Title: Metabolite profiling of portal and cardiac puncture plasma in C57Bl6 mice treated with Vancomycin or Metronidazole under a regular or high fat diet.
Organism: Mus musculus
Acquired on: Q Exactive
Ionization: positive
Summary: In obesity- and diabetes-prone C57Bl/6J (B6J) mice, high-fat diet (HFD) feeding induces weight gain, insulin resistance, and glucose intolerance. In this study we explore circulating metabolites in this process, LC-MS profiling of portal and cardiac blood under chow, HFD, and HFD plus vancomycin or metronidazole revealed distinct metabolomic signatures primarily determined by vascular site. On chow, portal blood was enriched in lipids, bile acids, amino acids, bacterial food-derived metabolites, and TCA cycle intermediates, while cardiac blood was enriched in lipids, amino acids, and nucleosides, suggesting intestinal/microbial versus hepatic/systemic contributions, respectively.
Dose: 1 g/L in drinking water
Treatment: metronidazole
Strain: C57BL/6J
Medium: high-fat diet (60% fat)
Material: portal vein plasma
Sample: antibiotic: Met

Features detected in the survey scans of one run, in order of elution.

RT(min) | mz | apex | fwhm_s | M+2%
5.03 | 219.025 | 8.6e5 | 1 | -
5.03 | 227.149 | 5.6e5 | 4 | -
5.03 | 290.073 | 3.2e5 | 2 | -
5.03 | 244.153 | 2.6e5 | 5 | -
5.03 | 599.499 | 2.4e6 | 3 | -
5.03 | 81.025 | 1.4e6 | 4 | -
5.03 | 141.000 | 4.5e5 | 65 | -
5.03 | 613.513 | 2.6e5 | 2 | -
5.03 | 153.059 | 2.5e5 | 2 | -
5.03 | 130.049 | 2.2e5 | 3 | -
5.04 | 580.412 | 5.7e5 | 5 | -
5.05 | 383.113 | 4.6e5 | 5 | -
5.05 | 275.183 | 2.3e5 | 3 | -
5.06 | 551.392 | 8.3e5 | 6 | -
5.06 | 71.049 | 2.4e5 | 2 | -
5.06 | 601.515 | 8.2e5 | 3 | -
5.06 | 689.485 | 3.9e5 | 5 | -
5.06 | 532.366 | 3.4e5 | 3 | -
5.06 | 474.324 | 6.7e5 | 6 | -
5.06 | 117.054 | 5.2e5 | 5 | -
5.06 | 275.991 | 2.7e5 | 3 | -
5.07 | 181.052 | 8.5e5 | 5 | -
5.07 | 551.894 | 5.8e5 | 5 | -
5.07 | 172.096 | 3.5e5 | 10 | -
5.07 | 603.531 | 2.4e6 | 3 | 11
5.08 | 522.371 | 9.2e5 | 7 | -
5.08 | 660.466 | 7.4e5 | 7 | -
5.08 | 151.096 | 6.9e5 | 69 | -
5.08 | 226.109 | 4.6e5 | 3 | -
5.08 | 552.395 | 3.6e5 | 2 | -
5.08 | 519.374 | 2.8e5 | 3 | -
5.09 | 466.172 | 2.5e5 | 3 | -
5.09 | 195.122 | 1.6e6 | 69 | -
5.09 | 741.021 | 3.3e5 | 5 | -
5.10 | 152.056 | 8.6e5 | 4 | -
5.10 | 136.061 | 5.8e5 | 4 | -
5.10 | 301.137 | 5.4e5 | 5 | -
5.10 | 100.075 | 2.3e5 | 58 | -
5.10 | 269.099 | 3.5e5 | 4 | -
5.11 | 202.052 | 4.1e5 | 6 | -
5.11 | 575.499 | 1.4e6 | 3 | -
5.11 | 631.445 | 1.2e6 | 7 | -
5.11 | 493.350 | 7.6e5 | 7 | -
5.11 | 577.515 | 3.1e5 | 3 | -
5.11 | 190.106 | 3.0e5 | 5 | -
5.12 | 740.519 | 3.2e5 | 7 | -
5.12 | 602.927 | 1.2e6 | 7 | -
5.12 | 390.102 | 2.4e5 | 4 | -
5.13 | 493.852 | 3.4e5 | 7 | -
5.13 | 712.501 | 2.7e5 | 5 | -
5.14 | 416.282 | 9.0e5 | 6 | -
5.14 | 602.425 | 1.8e6 | 7 | -
5.14 | 573.404 | 1.6e6 | 8 | -
5.14 | 239.147 | 1.4e6 | 26 | -
5.14 | 391.099 | 1.0e6 | 5 | -
5.14 | 81.025 | 7.2e5 | 2 | -
5.14 | 307.024 | 6.0e5 | 6 | -
5.15 | 711.499 | 7.0e5 | 7 | -
5.15 | 159.027 | 6.6e5 | 7 | -
5.15 | 291.068 | 2.7e5 | 3 | -
5.15 | 263.072 | 1.3e6 | 13 | -
5.15 | 603.428 | 4.8e5 | 8 | -
5.15 | 464.329 | 4.3e5 | 9 | -
5.15 | 226.127 | 3.6e5 | 5 | -
5.15 | 85.039 | 2.4e5 | 25 | -
5.16 | 256.174 | 6.0e5 | 23 | -
5.16 | 319.073 | 2.9e5 | 5 | -
5.16 | 283.173 | 9.2e5 | 8 | -
5.17 | 573.906 | 1.2e6 | 7 | -
5.17 | 358.241 | 6.4e5 | 5 | -
5.18 | 300.199 | 2.0e6 | 8 | -
5.18 | 298.112 | 2.0e6 | 5 | -
5.18 | 264.132 | 3.0e5 | 22 | -
5.18 | 682.478 | 1.1e6 | 8 | -
5.18 | 533.715 | 4.1e5 | 2 | -
5.19 | 166.071 | 7.7e5 | 5 | -
5.19 | 328.230 | 3.4e5 | 7 | -
5.19 | 634.432 | 2.4e5 | 5 | -
5.20 | 544.384 | 1.2e6 | 8 | -
5.20 | 682.979 | 7.9e5 | 7 | -
5.20 | 80.020 | 1.9e6 | 1 | -
5.20 | 130.060 | 4.3e5 | 24 | -
5.20 | 320.094 | 3.7e5 | 7 | -
5.20 | 284.205 | 3.5e5 | 20 | -
5.21 | 81.025 | 5.5e5 | 2 | -
5.21 | 514.369 | 4.4e5 | 6 | -
5.21 | 281.152 | 2.9e5 | 8 | -
5.21 | 80.027 | 2.5e5 | 2 | -
5.22 | 653.458 | 1.6e6 | 7 | -
5.22 | 273.046 | 1.4e6 | 8 | -
5.22 | 544.886 | 7.5e5 | 8 | -
5.22 | 515.865 | 4.2e5 | 9 | -
5.22 | 762.532 | 3.7e5 | 6 | -
5.22 | 435.308 | 3.7e5 | 5 | -
5.22 | 235.091 | 6.6e5 | 7 | -
5.23 | 103.050 | 9.0e5 | 8 | -
5.23 | 79.023 | 3.1e6 | 3 | -
5.23 | 733.512 | 6.3e5 | 8 | -
5.23 | 81.025 | 4.7e5 | 2 | -
5.23 | 495.020 | 3.9e5 | 8 | -
5.24 | 80.020 | 1.7e6 | 2 | -
5.24 | 624.437 | 1.5e6 | 9 | -
5.25 | 576.391 | 3.4e5 | 6 | -
5.25 | 280.148 | 2.7e6 | 8 | -
5.25 | 137.045 | 2.4e6 | 6 | -
5.25 | 238.092 | 5.3e5 | 5 | -
5.25 | 734.014 | 4.4e5 | 8 | -
5.26 | 83.060 | 1.0e6 | 24 | -
5.26 | 260.073 | 9.4e5 | 8 | -
5.26 | 515.363 | 8.2e5 | 9 | -
5.26 | 167.073 | 4.7e5 | 6 | -
5.26 | 223.987 | 3.1e5 | 23 | -
5.27 | 567.736 | 2.2e5 | 4 | -
5.27 | 81.025 | 3.8e5 | 2 | -
5.28 | 595.919 | 9.6e5 | 8 | -
5.28 | 86.096 | 3.7e5 | 1 | -
5.28 | 214.117 | 3.7e5 | 6 | -
5.28 | 548.390 | 3.5e5 | 6 | -
5.29 | 704.993 | 8.0e5 | 8 | -
5.29 | 456.314 | 2.2e5 | 2 | -
5.30 | 158.026 | 1.2e6 | 74 | -
5.30 | 548.725 | 3.1e5 | 8 | -
5.30 | 342.137 | 2.2e5 | 2 | -
5.31 | 80.020 | 1.4e6 | 2 | -
5.31 | 550.626 | 6.2e5 | 5 | 10
5.31 | 257.111 | 5.0e5 | 5 | -
5.32 | 595.417 | 1.4e6 | 9 | -
5.32 | 704.491 | 1.2e6 | 6 | -
5.32 | 529.043 | 4.9e5 | 7 | -
5.32 | 240.179 | 4.0e5 | 63 | -
5.32 | 784.544 | 2.3e5 | 5 | -
5.33 | 675.470 | 1.2e6 | 8 | -
5.33 | 233.062 | 1.1e6 | 6 | -
5.33 | 566.396 | 9.8e5 | 8 | -
5.33 | 518.351 | 5.1e5 | 6 | -
5.33 | 486.342 | 4.6e5 | 8 | -
5.33 | 196.153 | 2.9e5 | 24 | -
5.34 | 80.020 | 1.2e6 | 4 | -
5.37 | 566.898 | 6.6e5 | 8 | -
5.37 | 509.696 | 6.1e5 | 9 | -
5.37 | 81.025 | 3.2e5 | 3 | -
5.37 | 486.844 | 2.4e5 | 6 | -
5.37 | 756.026 | 3.4e5 | 6 | -
5.37 | 190.049 | 1.3e6 | 3 | -
5.38 | 306.078 | 3.7e5 | 5 | -
5.38 | 267.135 | 3.3e5 | 7 | -
5.38 | 130.049 | 3.2e5 | 9 | -
5.38 | 567.400 | 2.7e5 | 8 | -
5.39 | 646.952 | 9.0e5 | 8 | -
5.39 | 510.030 | 5.1e5 | 8 | -
5.39 | 220.062 | 6.3e5 | 7 | -
5.39 | 244.060 | 5.9e5 | 7 | -
5.39 | 755.524 | 4.3e5 | 7 | -
5.39 | 457.321 | 3.6e5 | 6 | -
5.40 | 74.096 | 2.8e6 | 21 | -
5.40 | 563.399 | 2.8e5 | 7 | -
5.40 | 727.507 | 2.7e5 | 8 | -
5.41 | 646.450 | 1.4e6 | 8 | -
5.41 | 460.308 | 5.1e5 | 6 | -
5.41 | 537.878 | 3.6e5 | 8 | -
5.41 | 222.078 | 3.4e5 | 7 | -
5.41 | 510.365 | 2.7e5 | 6 | -
5.41 | 284.097 | 2.5e5 | 5 | -
5.41 | 563.065 | 3.5e5 | 6 | -
5.41 | 81.025 | 2.8e5 | 2 | -
5.42 | 727.006 | 5.4e5 | 8 | -
5.43 | 74.096 | 2.6e6 | 10 | -
5.43 | 215.092 | 1.6e6 | 76 | -
5.43 | 80.020 | 9.9e5 | 3 | -
5.43 | 201.983 | 2.2e6 | 5 | 10
5.43 | 726.504 | 6.8e5 | 7 | -
5.43 | 183.112 | 5.1e5 | 5 | -
5.43 | 203.034 | 3.8e5 | 4 | -
5.44 | 216.084 | 7.4e5 | 73 | -
5.44 | 617.931 | 7.3e5 | 8 | -
5.44 | 537.376 | 5.4e5 | 9 | -
5.44 | 543.718 | 5.0e5 | 7 | -
5.44 | 490.349 | 4.5e5 | 7 | -
5.45 | 697.985 | 6.9e5 | 8 | -
5.45 | 465.166 | 4.6e5 | 3 | -
5.45 | 708.141 | 1.6e6 | 4 | 18
5.45 | 617.429 | 1.1e6 | 7 | -
5.45 | 544.387 | 2.8e5 | 5 | -
5.46 | 205.067 | 3.3e6 | 4 | -
5.46 | 248.062 | 1.1e6 | 3 | -
5.46 | 697.483 | 9.8e5 | 8 | -
5.46 | 181.052 | 7.2e5 | 5 | -
5.46 | 588.911 | 4.5e5 | 8 | -
5.46 | 198.184 | 4.3e5 | 70 | -
5.46 | 155.053 | 4.1e5 | 3 | -
5.46 | 260.051 | 3.2e5 | 5 | -
5.46 | 226.109 | 2.7e5 | 5 | -
5.46 | 451.154 | 4.0e5 | 3 | -
5.46 | 112.050 | 3.3e5 | 5 | -
5.46 | 312.128 | 2.5e5 | 5 | -
5.47 | 222.096 | 1.2e6 | 13 | -
5.47 | 138.054 | 2.5e5 | 11 | -
5.47 | 525.040 | 3.0e5 | 6 | -
5.48 | 226.081 | 2.0e6 | 5 | -
5.48 | 204.086 | 1.6e6 | 14 | -
5.48 | 428.300 | 3.4e5 | 5 | -
5.48 | 402.267 | 4.2e5 | 5 | -
5.49 | 83.060 | 8.0e5 | 14 | -
5.49 | 588.409 | 6.6e5 | 9 | -
5.49 | 524.371 | 6.4e5 | 8 | -
5.49 | 620.416 | 2.4e5 | 5 | -
5.49 | 774.536 | 1.4e6 | 3 | -
5.49 | 781.586 | 4.2e5 | 4 | -
5.50 | 778.038 | 2.6e5 | 7 | -
5.50 | 508.857 | 2.5e5 | 7 | -
5.50 | 140.106 | 2.2e5 | 11 | -
5.52 | 752.552 | 3.3e6 | 3 | -
5.52 | 344.225 | 1.7e6 | 7 | -
5.52 | 668.463 | 9.2e5 | 9 | -
5.52 | 788.515 | 4.4e5 | 4 | -
5.52 | 508.356 | 3.5e5 | 9 | -
5.52 | 749.018 | 3.9e5 | 9 | -
5.53 | 136.061 | 1.0e6 | 1 | -
5.54 | 790.531 | 2.4e6 | 3 | -
5.54 | 577.740 | 2.8e5 | 5 | -
5.54 | 79.018 | 2.7e5 | 3 | -
5.54 | 333.199 | 2.6e5 | 5 | -
5.54 | 327.199 | 2.3e5 | 6 | -
5.54 | 792.546 | 2.4e6 | 3 | 20
5.54 | 345.229 | 2.7e5 | 6 | -
5.54 | 724.521 | 2.1e6 | 3 | -
5.54 | 505.024 | 6.4e5 | 7 | -
5.55 | 778.567 | 3.1e6 | 3 | -
5.55 | 80.024 | 1.9e6 | 3 | -
5.55 | 136.061 | 1.8e6 | 2 | -
5.55 | 360.336 | 9.5e5 | 4 | 31
5.55 | 505.693 | 2.9e5 | 7 | -
5.55 | 428.246 | 2.4e5 | 10 | -
5.56 | 388.391 | 3.7e5 | 4 | -
5.56 | 558.394 | 3.4e5 | 9 | -
5.57 | 385.086 | 2.3e6 | 4 | 10
5.57 | 267.153 | 6.5e5 | 7 | -
5.57 | 783.601 | 4.7e5 | 5 | -
5.58 | 562.376 | 3.0e5 | 6 | -
5.58 | 559.388 | 4.5e5 | 9 | -
5.58 | 84.945 | 3.3e5 | 3 | -
5.58 | 84.943 | 2.3e5 | 3 | -
5.58 | 754.567 | 2.1e6 | 3 | 16
5.58 | 780.581 | 8.2e5 | 9 | -
5.58 | 639.442 | 8.1e5 | 7 | -
5.58 | 80.020 | 6.3e5 | 1 | -
5.58 | 719.998 | 5.5e5 | 8 | -
5.58 | 479.335 | 3.2e5 | 6 | -
5.58 | 762.499 | 2.7e5 | 4 | -
5.59 | 750.536 | 2.2e6 | 3 | -
5.59 | 782.598 | 9.3e5 | 5 | -
5.59 | 186.075 | 4.3e5 | 14 | -
5.59 | 558.727 | 3.6e5 | 8 | -
5.59 | 720.499 | 2.4e5 | 8 | -
5.60 | 728.553 | 6.5e5 | 4 | -
5.60 | 486.011 | 3.3e5 | 8 | -
5.60 | 740.516 | 3.2e6 | 3 | -
5.60 | 738.500 | 2.7e5 | 3 | -
5.61 | 726.537 | 5.7e5 | 3 | -
5.61 | 214.084 | 2.6e5 | 6 | -
5.61 | 640.446 | 2.8e5 | 8 | -
5.62 | 74.096 | 2.4e6 | 3 | -
5.62 | 719.496 | 6.5e5 | 7 | -
5.62 | 700.521 | 5.4e5 | 3 | -
5.62 | 307.163 | 3.5e5 | 3 | -
5.62 | 332.307 | 2.8e5 | 6 | -
5.62 | 539.047 | 6.1e5 | 8 | -
5.62 | 745.493 | 6.0e5 | 3 | 10
5.62 | 80.020 | 5.6e5 | 2 | -
5.62 | 485.677 | 4.0e5 | 7 | -
5.63 | 758.598 | 5.3e5 | 3 | -
5.63 | 276.068 | 3.8e5 | 4 | -
5.63 | 742.532 | 2.9e6 | 3 | -
5.63 | 79.019 | 5.3e5 | 7 | -
5.63 | 74.096 | 2.5e6 | 1 | -
5.64 | 690.475 | 8.6e5 | 8 | -
5.64 | 610.923 | 3.7e5 | 8 | -
5.64 | 173.091 | 8.2e5 | 5 | -
5.64 | 366.289 | 5.4e5 | 4 | 33
5.65 | 185.127 | 7.7e5 | 4 | -
5.65 | 592.415 | 2.8e5 | 7 | -
5.65 | 610.421 | 5.6e5 | 9 | -
5.65 | 770.528 | 3.0e5 | 8 | -
5.66 | 581.329 | 3.7e5 | 5 | -
5.66 | 450.314 | 3.0e5 | 5 | -
5.66 | 730.568 | 1.7e6 | 3 | -
5.66 | 690.977 | 5.8e5 | 8 | -
5.66 | 504.335 | 3.2e5 | 5 | -
5.67 | 718.531 | 1.0e6 | 3 | 13
5.67 | 732.583 | 8.4e5 | 4 | -
5.67 | 519.699 | 7.0e5 | 8 | -
5.67 | 226.142 | 3.5e5 | 6 | -
5.67 | 530.369 | 3.0e5 | 7 | -
5.67 | 716.516 | 2.5e6 | 3 | -
5.67 | 270.314 | 4.1e5 | 4 | -
5.67 | 677.241 | 3.4e5 | 7 | 16
5.68 | 74.096 | 2.7e6 | 3 | -
5.68 | 702.537 | 3.7e5 | 3 | -
5.68 | 573.403 | 3.7e5 | 8 | -
5.69 | 704.552 | 3.3e5 | 3 | 15
5.69 | 771.031 | 2.8e5 | 8 | -
5.70 | 554.390 | 2.9e5 | 6 | -
5.70 | 81.017 | 3.2e6 | 5 | -
5.70 | 573.068 | 3.7e5 | 8 | -
5.70 | 341.358 | 3.4e5 | 5 | -
5.71 | 254.158 | 3.0e5 | 11 | -
5.72 | 340.355 | 1.4e6 | 5 | -
5.72 | 496.216 | 3.6e5 | 9 | -
5.72 | 262.178 | 3.4e5 | 6 | -
5.72 | 500.352 | 6.6e5 | 7 | -
5.72 | 553.722 | 5.3e5 | 8 | -
5.72 | 661.957 | 5.2e5 | 8 | -
5.72 | 607.426 | 2.2e5 | 8 | -
5.73 | 74.096 | 3.0e6 | 2 | -
5.73 | 468.438 | 4.7e5 | 4 | -
5.73 | 374.339 | 3.8e5 | 4 | -
5.73 | 581.402 | 3.3e5 | 10 | -
5.73 | 421.293 | 2.7e5 | 6 | -
5.74 | 501.347 | 2.8e5 | 5 | -
5.74 | 80.024 | 1.4e6 | 2 | -
5.74 | 335.092 | 7.9e5 | 5 | -
5.74 | 661.455 | 7.4e5 | 8 | -
5.74 | 554.055 | 5.5e5 | 8 | -
5.74 | 361.271 | 3.9e5 | 3 | -
5.74 | 742.011 | 3.9e5 | 7 | -
5.75 | 193.063 | 2.4e5 | 7 | -
5.75 | 501.021 | 2.4e5 | 8 | -
5.76 | 417.072 | 2.3e5 | 4 | -
5.76 | 607.091 | 2.3e5 | 7 | -
5.76 | 581.903 | 2.2e5 | 10 | -
5.77 | 130.158 | 1.8e6 | 4 | -
5.77 | 368.422 | 2.2e6 | 3 | 4
5.78 | 74.096 | 3.2e6 | 2 | -
5.78 | 440.407 | 7.8e5 | 3 | 5
5.78 | 312.324 | 3.6e5 | 7 | -
5.79 | 346.308 | 1.5e6 | 4 | -
5.79 | 258.107 | 9.6e5 | 5 | -
5.79 | 712.488 | 5.5e5 | 8 | -
5.79 | 615.175 | 4.7e5 | 3 | -
5.79 | 515.207 | 4.1e5 | 3 | -
5.79 | 481.005 | 4.0e5 | 6 | -
5.79 | 792.543 | 3.0e5 | 9 | -
5.79 | 606.402 | 2.3e5 | 5 | -
5.79 | 587.744 | 3.7e5 | 8 | -
5.80 | 130.158 | 2.4e6 | 2 | -
5.80 | 112.050 | 1.1e6 | 5 | -
5.81 | 632.435 | 4.3e5 | 9 | -
5.81 | 588.078 | 3.2e5 | 8 | -
5.81 | 516.191 | 1.0e6 | 5 | -
5.81 | 122.096 | 3.4e5 | 62 | -
5.81 | 155.081 | 3.0e5 | 5 | -
5.82 | 173.091 | 1.4e6 | 4 | -
5.82 | 342.370 | 8.5e5 | 5 | -
5.82 | 534.375 | 7.2e5 | 8 | -
5.82 | 481.339 | 2.8e5 | 7 | -
5.82 | 228.267 | 9.3e5 | 5 | -
5.82 | 340.391 | 5.1e5 | 3 | -
5.82 | 166.071 | 1.9e6 | 1 | -
5.82 | 515.027 | 7.1e5 | 8 | -
5.82 | 683.969 | 3.7e5 | 8 | -
5.82 | 569.065 | 3.0e5 | 7 | -
5.82 | 280.088 | 2.4e5 | 6 | -
5.83 | 130.158 | 3.1e6 | 2 | -
5.83 | 388.251 | 1.4e6 | 5 | 4
5.83 | 83.060 | 5.8e5 | 31 | -
5.83 | 552.382 | 3.4e5 | 7 | -
5.83 | 764.023 | 3.0e5 | 7 | 29
5.84 | 472.327 | 2.7e5 | 5 | -
5.85 | 80.024 | 1.1e6 | 1 | -
5.85 | 683.467 | 4.9e5 | 8 | -
5.85 | 568.396 | 4.7e5 | 8 | -
5.85 | 166.071 | 2.9e6 | 3 | -
5.85 | 188.053 | 3.3e5 | 4 | -
5.86 | 80.024 | 1.1e6 | 2 | -
5.86 | 258.277 | 4.9e5 | 3 | -
5.87 | 472.272 | 6.7e5 | 8 | 6
5.87 | 568.731 | 4.8e5 | 8 | -
5.87 | 763.521 | 3.6e5 | 8 | -
5.87 | 337.210 | 2.6e5 | 4 | -
5.87 | 312.360 | 4.0e5 | 3 | -
5.87 | 79.023 | 4.0e5 | 4 | -
5.88 | 203.052 | 7.5e5 | 5 | -
5.88 | 130.158 | 3.5e6 | 3 | -
5.88 | 244.077 | 1.3e6 | 5 | -
5.88 | 300.287 | 8.5e5 | 3 | -
5.88 | 186.221 | 4.3e5 | 4 | -
5.88 | 603.415 | 3.2e5 | 10 | -
5.88 | 602.420 | 2.9e5 | 6 | -
5.88 | 515.696 | 2.8e5 | 8 | -
5.89 | 200.236 | 6.8e5 | 4 | -
5.89 | 169.075 | 5.0e5 | 3 | -
5.89 | 734.502 | 3.5e5 | 8 | -
5.89 | 318.277 | 2.7e5 | 5 | -
5.90 | 130.158 | 3.4e6 | 1 | -
5.90 | 212.117 | 2.1e6 | 4 | -
5.90 | 277.087 | 3.1e5 | 5 | -
5.90 | 302.303 | 5.6e5 | 3 | -
5.90 | 549.719 | 3.1e5 | 7 | -
5.90 | 654.949 | 2.5e5 | 9 | -
5.91 | 549.050 | 5.4e5 | 9 | -
